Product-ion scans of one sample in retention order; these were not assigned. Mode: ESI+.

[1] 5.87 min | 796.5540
strong (>30%): 796.5482
medium (5-30%): 640.8884 374.1951 243.1115
weak (<5%): 792.6186 598.5063 525.0737 478.0400 409.1666 163.0155

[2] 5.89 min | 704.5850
strong (>30%): 184.0734
medium (5-30%): 704.5761 385.1992 302.9997 264.2679 207.0209 185.0757 125.0012 104.1045 86.0945

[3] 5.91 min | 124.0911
strong (>30%): 84.0411 83.0597

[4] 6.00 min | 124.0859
strong (>30%): 124.0854
weak (<5%): 79.0541

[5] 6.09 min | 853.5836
strong (>30%): 853.5909
medium (5-30%): 851.0221 849.6377 569.5786
weak (<5%): 363.1953 312.8207 276.1309 273.1627 179.0098 155.0639

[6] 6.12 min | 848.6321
strong (>30%): 848.6356
medium (5-30%): 631.0424 505.3257 324.1569 301.2603 233.1738 211.0333 173.0776 151.0994 117.0896

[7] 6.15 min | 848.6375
strong (>30%): 848.6312 846.9858 831.5703 755.0110 542.5029 325.0892 315.0350 241.1531 233.1734 116.9181

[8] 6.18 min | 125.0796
strong (>30%): 125.0791 84.0557
medium (5-30%): 107.0602 80.0525

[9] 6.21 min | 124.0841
strong (>30%): 124.0859
weak (<5%): 84.0577

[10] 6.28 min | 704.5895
strong (>30%): 184.0732
medium (5-30%): 124.9982
weak (<5%): 702.3389 664.9589 644.0287 429.9689 285.3367 185.1026 185.0762 178.1251

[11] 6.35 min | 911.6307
strong (>30%): 911.6347
medium (5-30%): 907.6745 413.1508 133.0851
weak (<5%): 894.3856 885.9841 449.1303 175.1454 160.9954 105.0610

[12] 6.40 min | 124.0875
strong (>30%): 124.0864
medium (5-30%): 124.0429 123.0906

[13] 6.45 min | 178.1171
strong (>30%): 120.0530 119.0513
medium (5-30%): 159.0050

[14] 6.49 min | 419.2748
strong (>30%): 419.2786
medium (5-30%): 417.2054 379.1754 363.1754 350.0268 347.7847 305.1432 245.7246 215.2542 204.9976

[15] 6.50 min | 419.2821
strong (>30%): 417.2578 384.1016 382.2850 379.9521 341.7584 309.1440 217.1010 161.0100 119.0841 89.0592

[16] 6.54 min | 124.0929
strong (>30%): 124.0871
medium (5-30%): 124.1251 124.0370 123.0915

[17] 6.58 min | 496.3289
strong (>30%): 496.3302
medium (5-30%): 493.8142 441.2141 427.2419 409.9802 389.2341 389.1159 237.8097 117.0891 81.0273

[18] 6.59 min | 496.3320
strong (>30%): 496.3309
medium (5-30%): 493.3474 357.1432 351.0623 244.1687 222.1344 187.1293 177.1066 157.1020 117.0889

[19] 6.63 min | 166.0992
strong (>30%): 166.0957 124.0847
medium (5-30%): 163.8983 156.9500 124.0641 119.0737 85.0391

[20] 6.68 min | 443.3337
strong (>30%): 443.3374
medium (5-30%): 393.2237 380.0571 293.0930 258.1189 257.0110 220.0453 151.0751 142.9459 141.1272

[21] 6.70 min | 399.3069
strong (>30%): 399.3097
medium (5-30%): 370.7462 313.0627 294.9602 288.9310 245.0416 199.0402 196.8647 184.0746 145.0359

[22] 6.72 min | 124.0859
strong (>30%): 124.0865
weak (<5%): 122.0291 115.9439

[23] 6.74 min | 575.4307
strong (>30%): 573.3580 571.8498 514.9611 405.0089 337.9618 285.1847 250.9806 242.2831 179.1132 148.0071

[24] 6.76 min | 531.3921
strong (>30%): 511.4011 504.9215 482.2827 439.2917 426.0192 377.9688 242.2993 190.9228 109.1039

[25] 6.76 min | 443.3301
strong (>30%): 443.3326
medium (5-30%): 255.0540
weak (<5%): 423.8442 400.1978 349.9348 316.8942 151.1113 137.0714

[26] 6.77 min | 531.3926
strong (>30%): 531.3860
medium (5-30%): 413.0143 360.3036
weak (<5%): 397.9572 393.2984 347.2534 306.0365 250.9786 226.9285 99.0826

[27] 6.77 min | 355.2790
strong (>30%): 355.2792
medium (5-30%): 353.2857 349.3151 332.3068 331.3036 327.9075 313.2945 131.0893 117.0720 90.9781

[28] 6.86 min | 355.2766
strong (>30%): 355.2792 331.3023
medium (5-30%): 353.2830 332.2989 231.0740 85.0998 75.0266
weak (<5%): 131.0882 90.0390 77.0062

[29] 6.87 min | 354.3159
strong (>30%): 354.3205 332.3058 331.3024 313.2981 118.0723
medium (5-30%): 131.0884 122.8598 107.0546 90.9764 77.0066

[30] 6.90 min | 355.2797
strong (>30%): 355.2814
medium (5-30%): 349.3110 331.3024 313.2794 295.2811 249.1131 127.0921 75.0263
weak (<5%): 353.1595 332.2990

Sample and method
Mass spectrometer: maXis
Study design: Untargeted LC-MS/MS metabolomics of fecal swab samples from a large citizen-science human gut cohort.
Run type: blank
Title: AmericanGut3K dataset
